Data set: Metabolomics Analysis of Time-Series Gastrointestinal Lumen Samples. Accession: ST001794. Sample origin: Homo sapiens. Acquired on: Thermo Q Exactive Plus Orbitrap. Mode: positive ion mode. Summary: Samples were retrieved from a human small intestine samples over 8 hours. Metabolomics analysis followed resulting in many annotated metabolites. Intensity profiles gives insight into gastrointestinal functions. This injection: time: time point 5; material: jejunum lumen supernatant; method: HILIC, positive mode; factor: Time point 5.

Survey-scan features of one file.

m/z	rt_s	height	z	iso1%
151.146	197	2.3e6	-	-
378.250	197	3.9e5	1	19
187.108	197	3.0e5	-	-
135.117	197	5.7e5	1	12
153.128	197	3.5e5	-	-
102.128	198	1.3e6	-	-
355.174	198	4.6e5	1	23
214.033	198	6.6e5	-	-
77.039	198	1.7e6	1	6
88.112	198	8.9e5	-	-
214.150	198	4.2e5	-	-
107.086	198	2.3e5	-	-
123.100	199	8.7e5	-	-
149.137	199	3.7e5	-	-
102.128	200	1.3e6	-	-
91.069	200	2.1e6	1	4
60.045	200	8.2e5	-	-
61.040	200	7.7e5	-	-
192.069	200	2.8e5	-	-
146.118	201	6.2e5	1	11
61.040	202	7.2e5	-	-
214.145	202	4.8e5	-	-
74.097	202	1.8e6	-	-
191.071	202	2.0e5	-	-
146.981	203	1.6e6	-	-
88.112	203	8.3e5	-	-
266.103	203	3.3e5	-	-
301.286	203	1.9e5	-	-
135.102	204	7.7e5	-	-
60.045	204	7.8e5	-	-
142.004	204	2.0e5	-	-
72.081	205	2.1e5	-	-
146.981	205	1.4e6	-	-
214.036	205	3.6e5	-	-
570.311	205	2.4e5	-	-
88.112	206	8.5e5	-	-
102.128	206	1.4e6	-	-
431.384	206	6.6e5	1	33
74.097	206	1.8e6	-	-
60.045	206	7.4e5	-	-
